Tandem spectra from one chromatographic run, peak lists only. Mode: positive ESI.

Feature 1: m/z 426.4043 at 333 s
mz,intensity
59.0627,45
111.0789,3
226.1447,2
282.3196,18
326.3394,5
340.3638,6
342.3374,3
348.3666,2
366.3838,2
367.3543,2
368.3544,33
368.3895,6
370.3714,2
391.3906,3
408.4283,16
409.3712,3
409.4053,22
426.4016,100

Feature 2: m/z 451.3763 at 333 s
mz,intensity
59.0622,5
151.0769,10
165.0906,7
177.0900,7
179.1056,5
181.0798,6
191.1083,5
243.1740,3
251.1735,7
265.1878,5
279.1972,6
293.2076,8
307.2273,5
335.2528,7
373.3174,4
391.3138,10
409.3315,19
451.3740,100

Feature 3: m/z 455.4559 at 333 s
mz,intensity
88.1122,16
102.1288,25
149.0249,3
177.1405,5
283.2781,3
283.2954,3
326.3462,3
354.3739,72
368.3514,29
412.9506,3
414.2701,100
437.4629,3
438.3932,5

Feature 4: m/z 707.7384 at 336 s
mz,intensity
184.0729,21
185.0792,9
285.2434,12
286.2442,16
312.3597,9
314.2768,12
354.3719,100
368.3530,43
368.3918,8
368.4262,22
382.4093,7
509.4733,6
509.4973,12
510.5045,52
527.5035,10
528.4902,18
528.5129,15
707.7426,17

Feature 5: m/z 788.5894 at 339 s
mz,intensity
184.0730,19
601.5164,6
602.5238,9
603.5231,67
647.5081,3
730.5393,100

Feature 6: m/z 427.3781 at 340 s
mz,intensity
81.0717,5
88.1134,11
121.1027,6
139.1108,12
185.1155,61
282.3223,3
283.3166,12
297.2429,4
311.3517,7
315.2502,12
326.3751,9
371.3671,8
382.4053,5
383.1842,5
391.2537,4
410.3941,5
410.4231,10
427.3844,100

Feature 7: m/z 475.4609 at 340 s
mz,intensity
251.0460,38
307.1091,43
363.1720,100
419.2345,65

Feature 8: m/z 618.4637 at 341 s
mz,intensity
88.1129,22
340.4000,1
562.4031,11
616.4742,1
618.4651,100

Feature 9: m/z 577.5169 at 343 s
mz,intensity
298.3463,26
299.3481,35
577.5183,100

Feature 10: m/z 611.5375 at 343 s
mz,intensity
298.3502,1
299.3536,1
307.3051,1
443.1591,1
499.2358,11
555.2996,6
555.3274,2
611.5382,100

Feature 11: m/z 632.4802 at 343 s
mz,intensity
102.1299,11
279.1592,4
354.3707,18
354.4097,100
576.3976,2
632.4852,44

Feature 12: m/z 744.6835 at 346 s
mz,intensity
184.0704,8
298.3470,88
354.3673,10
354.4091,100
506.5132,4
553.5079,5
564.5258,6
599.4842,8
600.4991,4
600.5199,6
601.5071,40
601.5536,5
603.4788,5
603.5362,14
668.5565,6
685.5040,6
727.5265,4
744.6888,66

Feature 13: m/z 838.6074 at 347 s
mz,intensity
184.0736,6
578.5263,3
651.5319,7
652.5389,12
653.5444,100
697.5163,3
780.5526,69

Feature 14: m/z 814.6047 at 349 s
mz,intensity
184.0730,14
627.5374,2
628.5427,2
629.5389,13
672.5009,4
673.5090,22
756.5524,100

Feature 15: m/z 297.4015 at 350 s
mz,intensity
121.0296,3
149.0238,100
150.0268,89
205.0871,9
206.0896,31
280.1644,50

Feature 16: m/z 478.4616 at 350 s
mz,intensity
81.0699,2
83.0844,1
88.1138,15
95.0874,4
97.0977,2
109.1063,2
251.2058,2
298.3482,4
415.4196,4
425.4089,2
433.4430,1
443.4274,6
460.4353,2
460.4543,8
461.3511,2
461.4306,56
478.4605,100

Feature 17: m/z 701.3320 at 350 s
mz,intensity
184.0700,28
298.3555,6
299.3559,3
575.5010,100
603.5254,7

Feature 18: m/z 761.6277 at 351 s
mz,intensity
184.0738,23
703.5744,100

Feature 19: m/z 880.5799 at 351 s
mz,intensity
603.5339,100
863.5604,15
880.5870,28

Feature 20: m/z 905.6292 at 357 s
mz,intensity
341.3048,3
342.3098,3
627.5344,18
628.5389,100
888.5699,22

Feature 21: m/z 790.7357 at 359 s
mz,intensity
369.3521,8
404.3888,4
603.5347,23
604.5380,31
605.5400,100
649.5094,6

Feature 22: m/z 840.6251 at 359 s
mz,intensity
184.0725,4
563.5403,3
651.5328,17
653.5443,15
654.5516,20
655.5569,100
699.5231,15
782.5690,21
823.5538,4

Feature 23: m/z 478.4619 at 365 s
mz,intensity
88.1134,100
433.4358,5
460.4577,3
461.4337,42
478.4622,65

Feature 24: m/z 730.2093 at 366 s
mz,intensity
124.9996,3
184.0738,100
185.0759,8
589.5224,3
705.6003,2
711.6043,2
712.5648,4
727.5683,2
728.2531,3

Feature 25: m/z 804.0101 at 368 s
mz,intensity
184.0721,33
413.2615,46
413.2887,13
599.4823,7
604.5287,7
604.5523,18
617.5618,6
618.5453,100
619.5432,6
619.5741,9
621.4762,11
621.5079,4
662.5228,8
745.5015,24
782.5643,15
783.5696,11
784.5853,4
804.0188,21

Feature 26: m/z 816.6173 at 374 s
mz,intensity
184.0734,13
630.5559,3
631.5568,15
758.5707,100
816.6110,29

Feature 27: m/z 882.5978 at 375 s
mz,intensity
184.0725,11
605.5513,70
782.5766,3
865.5815,10
882.6006,100

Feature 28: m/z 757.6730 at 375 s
mz,intensity
184.0730,100
185.0750,2
264.2687,3
577.5461,2
577.5807,6
603.5369,3
628.5345,12
739.6218,13
739.6537,5
740.5302,3
756.1669,3

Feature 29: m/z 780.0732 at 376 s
mz,intensity
146.9826,8
184.0728,25
185.0753,5
575.4937,15
597.4835,55
721.4796,100
758.5701,58
759.5394,6
759.5784,67
760.5743,40
778.0847,5

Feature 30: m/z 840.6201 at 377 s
mz,intensity
184.0728,4
655.5655,27
699.5338,100
782.5695,36

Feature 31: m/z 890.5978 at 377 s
mz,intensity
184.0724,9
613.5559,36
630.5612,7
630.6102,3
705.5831,27
759.5686,7
790.6384,3
790.6680,4
792.6650,18
810.6669,6
832.5831,100
873.5885,15

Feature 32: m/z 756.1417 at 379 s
mz,intensity
86.0983,2
184.0735,91
185.0727,5
264.2672,3
341.3004,13
341.3121,6
546.5837,5
576.5641,7
615.5330,3
627.5369,100
627.5660,6
738.5886,12
738.6232,31
739.4996,4
739.5186,7
739.5441,19

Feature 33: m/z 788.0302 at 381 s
mz,intensity
184.0741,22
185.0772,7
186.0769,6
603.5339,100

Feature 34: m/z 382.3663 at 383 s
mz,intensity
270.3206,1
282.3166,31
298.3113,1
312.3270,4
322.3421,3
324.3327,1
338.3581,1
340.3608,12
348.3311,1
365.2324,1
382.3681,100

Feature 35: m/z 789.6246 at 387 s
mz,intensity
184.0722,11
603.5333,10
604.5370,100
605.5479,23
648.5039,8
731.6039,25
746.4732,4

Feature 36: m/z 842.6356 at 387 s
mz,intensity
184.0728,11
656.5638,3
657.5725,15
701.5444,4
784.5842,100

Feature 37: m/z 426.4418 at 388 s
mz,intensity
59.0639,27
282.3242,10
285.2405,3
338.3777,10
340.3954,10
342.3363,4
366.3786,2
368.3882,56
368.4247,3
409.3628,3
409.4094,16
426.4389,100

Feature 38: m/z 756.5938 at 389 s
mz,intensity
184.0748,96
262.2485,10
340.3994,7
341.4010,8
558.5156,21
571.5345,8
573.4949,12
576.5361,24
576.5607,14
594.5695,6
601.5138,18
615.5172,14
630.5500,20
696.5045,12
697.4559,10
697.5159,32
731.6177,10
738.5901,100

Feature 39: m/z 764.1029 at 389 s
mz,intensity
184.0738,17
340.3972,3
341.3941,4
566.5598,3
578.5349,3
579.5336,60
623.5002,100
623.5548,2
625.4971,2
721.4719,3
721.5057,2

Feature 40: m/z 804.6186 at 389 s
mz,intensity
184.0716,14
605.5497,100
619.5585,3
621.4865,4
745.4749,3
746.5679,87

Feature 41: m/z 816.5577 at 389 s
mz,intensity
184.0729,5
631.5648,62
675.5336,80
758.5651,7
816.5641,100

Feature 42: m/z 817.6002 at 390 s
mz,intensity
184.0724,7
631.5657,8
632.5682,75
675.5346,7
676.5359,100
759.5723,9

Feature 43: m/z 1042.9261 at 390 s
mz,intensity
340.3993,71
632.5502,12
676.5734,6
703.5718,7
731.5966,4
731.6367,7
1042.9261,100

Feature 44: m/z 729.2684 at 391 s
mz,intensity
184.0744,51
282.2892,10
339.2950,21
340.2801,15
340.3126,20
391.2841,43
548.5219,22
548.5441,36
549.5120,13
549.5409,58
549.5771,10
566.5303,34
566.5610,29
567.5505,100
588.5305,10
588.5562,13
711.5810,15
711.6047,27

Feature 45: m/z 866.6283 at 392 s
mz,intensity
184.0732,5
681.5798,100
725.5452,3
735.5652,3
808.5828,46

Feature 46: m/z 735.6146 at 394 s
mz,intensity
86.0980,4
125.0005,10
184.0732,100
184.9620,3
185.0757,43
478.3289,2
479.3307,3
496.3384,3
497.3444,5
552.5056,3
733.2278,15

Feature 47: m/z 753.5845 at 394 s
mz,intensity
385.2665,1
478.2641,1
478.3280,4
570.5190,13
580.5346,4
625.4226,1
694.5128,22
713.4378,1
734.5686,1
751.1636,1
753.5804,100

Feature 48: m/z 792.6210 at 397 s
mz,intensity
184.0735,45
365.3057,3
605.5492,9
606.5536,13
607.5574,63
651.5352,49
734.5693,100

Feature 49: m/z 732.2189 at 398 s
mz,intensity
124.9996,3
184.0731,100
185.0760,10
589.5076,2
590.5118,4
591.5231,9
713.5889,2
730.2343,2

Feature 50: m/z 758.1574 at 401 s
mz,intensity
124.9980,2
184.0729,100
185.0737,7
726.5391,3
739.6127,2

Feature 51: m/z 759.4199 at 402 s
mz,intensity
124.9995,3
184.0723,100
185.0757,19
186.0780,5
481.3024,3
605.5460,15
735.5798,2
756.5474,3
757.5643,2

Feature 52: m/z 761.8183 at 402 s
mz,intensity
86.0972,5
124.9995,13
166.0624,3
184.0722,100
184.8565,9
184.9631,6
185.0742,45
479.3324,2
496.3378,4
497.3430,6
505.3475,3
578.5223,4
759.1574,25

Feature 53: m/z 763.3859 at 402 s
mz,intensity
124.9996,4
184.0732,100
185.0759,44
186.0776,30
187.0799,4
761.1517,4
761.5891,2

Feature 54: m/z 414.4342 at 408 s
mz,intensity
58.0682,1
310.3456,13
312.3637,19
328.3554,17
340.3718,1
366.4150,1
396.3768,2
396.4142,33
414.4311,100

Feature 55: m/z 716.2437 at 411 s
mz,intensity
184.0687,7
249.1857,3
575.5005,100
575.5385,15
577.5276,8
601.5175,32

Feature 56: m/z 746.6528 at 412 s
mz,intensity
184.0731,28
185.0756,5
566.5505,6
584.5608,9
603.5365,9
604.5361,14
605.5429,100

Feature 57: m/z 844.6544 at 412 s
mz,intensity
184.0728,12
659.5936,7
703.5654,20
786.6006,100

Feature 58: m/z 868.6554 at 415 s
mz,intensity
184.0731,10
624.6307,3
626.6384,4
683.5973,53
727.5646,3
810.6023,100

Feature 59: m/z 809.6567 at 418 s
mz,intensity
125.0000,1
184.0729,28
626.5189,1
750.5150,2
791.6436,1
809.6483,100

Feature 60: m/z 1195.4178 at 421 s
mz,intensity
289.1510,7
937.6063,4
994.1465,4
1051.1997,4
1088.0011,7
1120.6918,4
1121.0216,37
1121.3610,15
1140.0364,5
1173.7633,4
1174.2579,5
1178.3766,6
1183.7146,4
1184.0514,100
1184.3818,52
1189.7302,9
1190.0657,5
1195.4065,5

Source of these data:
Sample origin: Mus musculus
Run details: treatment: high-fat diet; strain: C57BL/6; material: dorsal root ganglia; time: 24 weeks of age
Data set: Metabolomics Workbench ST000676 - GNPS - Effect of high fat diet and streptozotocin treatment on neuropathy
